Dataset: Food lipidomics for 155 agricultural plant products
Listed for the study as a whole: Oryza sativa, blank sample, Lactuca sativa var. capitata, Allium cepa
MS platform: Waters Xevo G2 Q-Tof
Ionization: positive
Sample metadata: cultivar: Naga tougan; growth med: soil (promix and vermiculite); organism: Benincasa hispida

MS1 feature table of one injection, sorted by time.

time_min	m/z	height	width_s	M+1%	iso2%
11.55	689.499	5.3e2	2	-	-
11.55	142.123	3.9e2	3	-	-
11.55	932.912	1.6e3	1	-	-
11.55	984.940	1.1e3	3	-	-
11.55	392.292	5.8e2	4	-	-
11.56	690.491	4.1e2	3	-	-
11.56	710.461	3.4e2	1	-	-
11.57	427.370	4.4e2	2	-	-
11.57	171.152	4.1e2	2	-	-
11.57	167.036	3.9e2	7	-	-
11.57	973.933	3.6e2	3	-	-
11.57	129.109	5.4e2	3	-	-
11.57	158.155	4.9e2	1	-	-
11.57	917.897	4.1e2	2	-	-
11.57	450.361	3.8e2	2	-	-
11.58	933.929	9.4e2	4	-	-
11.58	954.928	6.3e2	2	-	-
11.58	996.952	3.7e2	2	-	-
11.58	1023.974	4.0e2	2	-	-
11.58	251.188	3.5e2	3	-	-
11.58	892.889	4.0e2	2	-	-
11.58	984.959	3.7e2	2	-	-
11.59	983.931	1.3e3	5	-	-
11.59	893.533	7.2e2	2	-	-
11.59	1024.972	3.3e2	2	-	-
11.60	183.153	6.0e2	3	-	-
11.60	536.433	5.1e2	11	-	-
11.60	207.161	5.0e2	2	-	-
11.61	171.154	4.2e2	2	-	-
11.61	251.184	3.7e2	2	-	-
11.61	149.024	1.3e3	6	9	-
11.61	156.139	4.4e2	3	-	-
11.61	712.497	3.9e2	7	72	-
11.61	893.910	3.7e2	1	-	-
11.61	894.512	3.5e2	2	-	-
11.61	688.490	6.4e2	11	-	-
11.62	142.125	4.7e2	4	-	-
11.62	149.932	1.3e3	15	-	-
11.62	427.376	5.6e2	2	-	-
11.62	892.522	3.8e2	4	-	-
11.63	691.492	6.3e2	2	-	-
11.63	155.122	4.8e2	4	-	-
11.63	942.908	4.7e2	2	-	-
11.63	427.369	4.8e2	2	-	-
11.64	536.431	6.2e2	4	-	-
11.64	171.139	3.4e2	3	-	-
11.64	139.125	6.1e2	14	-	-
11.64	712.484	5.3e2	2	-	-
11.65	199.170	4.2e2	3	-	-
11.65	690.500	5.7e2	6	-	-
11.66	984.947	6.3e2	3	-	-
11.66	156.135	3.9e2	6	-	-
11.67	149.025	9.2e2	6	-	-
11.67	893.538	6.4e2	4	-	-
11.67	450.350	4.2e2	4	-	-
11.68	690.513	5.1e2	2	43	-
11.69	894.543	6.6e2	2	-	-
11.69	171.151	6.4e2	5	-	-
11.69	125.109	6.0e2	6	-	-
11.69	871.553	4.9e2	3	-	-
11.69	688.478	4.7e2	2	-	-
11.69	301.217	6.8e2	3	-	-
11.69	199.163	3.5e2	3	-	-
11.70	449.336	4.1e2	6	-	-
11.71	391.284	1.8e3	29	-	-
11.71	427.376	5.2e2	5	-	-
11.71	158.155	4.8e2	2	-	-
11.71	872.594	3.6e2	1	-	-
11.71	118.087	3.6e2	5	-	-
11.71	241.203	4.0e2	2	-	-
11.71	695.475	3.8e2	1	-	-
11.71	167.038	3.6e2	4	-	-
11.72	945.939	4.1e2	2	-	-
11.72	984.994	3.5e2	2	-	-
11.72	170.131	1.6e3	17	-	-
11.72	129.104	7.8e2	3	-	-
11.72	871.584	5.7e2	2	-	-
11.72	985.966	5.2e2	7	-	-
11.73	183.146	6.8e2	2	-	-
11.73	690.506	6.2e2	3	-	-
11.73	142.123	5.9e2	1	-	-
11.73	872.572	5.7e2	3	-	-
11.73	155.116	5.5e2	7	-	-
11.73	199.168	4.7e2	3	-	-
11.73	872.554	3.9e2	3	-	-
11.74	111.093	1.1e3	7	-	-
11.74	114.091	6.1e2	1	-	-
11.74	279.156	5.4e2	2	-	-
11.74	1024.934	3.7e2	2	-	-
11.74	1065.013	5.2e2	2	-	-
11.74	121.124	4.3e2	2	-	-
11.75	149.027	7.2e2	3	-	-
11.75	392.290	4.8e2	2	-	-
11.75	872.588	4.2e2	1	-	-
11.75	758.569	3.5e2	3	-	-
11.75	1024.987	9.7e2	2	-	-
11.75	983.942	4.2e2	1	-	-
11.75	947.897	4.0e2	2	-	-
11.75	1063.991	4.0e2	2	-	-
11.75	409.387	4.0e2	1	-	-
11.75	871.542	3.7e2	2	-	-
11.76	114.094	4.6e2	2	-	-
11.76	450.358	4.5e2	4	-	-
11.76	392.284	5.7e2	8	-	-
11.76	714.514	4.5e2	2	-	-
11.76	279.160	4.0e2	5	-	-
11.77	984.960	6.0e2	6	-	-
11.77	893.519	4.9e2	3	-	-
11.77	188.958	9.9e2	5	-	-
11.78	190.957	8.5e2	4	-	-
11.78	536.441	4.6e2	3	-	-
11.78	207.162	4.3e2	4	-	-
11.78	984.978	4.1e2	3	-	-
11.78	712.486	5.0e2	8	-	-
11.79	125.108	6.4e2	6	-	-
11.79	301.220	3.5e2	4	-	-
11.79	944.940	8.3e2	3	70	-
11.79	151.128	4.7e2	3	-	-
11.80	1024.973	1.5e3	3	-	-
11.80	872.574	5.8e2	4	-	-
11.80	1113.840	5.7e2	4	-	-
11.80	171.155	3.8e2	2	-	-
11.81	1064.994	1.3e3	5	75	-
11.81	149.024	1.2e3	7	-	-
11.81	338.341	4.1e2	1	-	-
11.81	691.513	3.2e2	3	-	-
11.81	128.106	1.5e3	4	-	-
11.81	450.366	4.1e2	1	-	-
11.81	1111.837	3.8e2	6	-	-
11.82	155.120	5.8e2	4	-	-
11.82	690.499	5.7e2	6	-	-
11.82	436.358	4.3e2	1	-	-
11.82	199.170	4.2e2	2	-	-
11.82	943.941	8.0e2	2	-	-
11.82	219.174	3.2e2	4	-	-
11.83	427.382	7.2e2	5	-	-
11.83	1050.998	4.4e2	5	-	-
11.83	171.149	5.8e2	7	-	-
11.84	170.130	1.8e3	15	-	-
11.84	688.484	7.6e2	1	-	-
11.84	188.960	7.1e2	3	-	-
11.85	1063.995	1.0e3	4	-	-
11.85	536.447	4.8e2	2	-	-
11.85	872.544	4.7e2	2	-	-
11.85	450.355	4.3e2	2	-	-
11.85	112.114	3.2e2	2	-	-
11.85	871.563	7.9e2	3	-	-
11.85	151.124	5.3e2	8	-	-
11.85	198.161	4.4e2	2	-	-
11.85	1113.827	4.0e2	3	-	-
11.85	171.133	3.3e2	2	-	-
11.86	712.496	6.0e2	2	-	-
11.86	188.956	6.2e2	2	-	-
11.86	137.109	4.0e2	4	-	-
11.87	688.496	4.9e2	1	-	-
11.87	943.926	4.6e2	1	-	-
11.87	167.036	3.9e2	2	-	-
11.87	183.150	8.2e2	16	-	-
11.87	142.124	5.0e2	7	-	-
11.87	712.485	4.9e2	5	-	-
11.87	427.377	4.6e2	4	-	-
11.88	968.924	8.7e2	2	-	-
11.88	996.975	6.1e2	1	-	-
11.89	1048.980	6.7e2	3	-	-
11.89	894.519	3.3e2	2	-	-
11.89	969.935	7.4e2	3	66	-
11.89	714.510	4.6e2	3	-	-
11.89	207.154	4.6e2	1	-	-
11.89	693.440	3.9e2	2	-	-
11.89	279.156	3.3e2	3	-	-
11.89	871.577	1.1e3	2	-	-
11.89	893.555	3.9e2	2	-	-
11.90	690.506	6.4e2	6	-	-
11.90	1048.997	3.2e2	2	-	-
11.90	850.804	3.9e2	2	-	-
11.90	170.153	3.8e2	3	-	-
11.90	153.090	3.4e2	1	-	-
11.91	536.441	7.0e2	2	-	-
11.91	688.485	7.0e2	1	-	-
11.91	158.160	4.9e2	2	-	-
11.92	301.213	5.7e2	2	-	-
11.92	1010.979	5.6e2	4	-	-
11.92	207.165	5.1e2	5	-	-
11.92	450.356	4.4e2	10	-	-
11.93	125.105	5.4e2	3	-	-
11.93	279.153	4.0e2	2	-	-
11.93	241.205	3.3e2	2	-	-
11.93	695.466	4.1e2	2	-	-
11.93	167.040	4.1e2	2	-	-
11.93	158.153	3.9e2	3	-	-
11.94	969.949	1.2e3	3	65	-
11.94	968.937	1.1e3	7	-	-
11.94	114.091	1.0e3	6	-	-
11.94	712.494	4.2e2	2	71	-
11.94	190.958	9.2e2	9	-	-
11.94	714.497	4.8e2	2	-	-
11.95	169.137	1.3e3	3	-	-
11.95	969.902	3.9e2	2	-	-
11.95	167.033	3.9e2	1	-	-
11.95	894.544	3.4e2	2	-	-
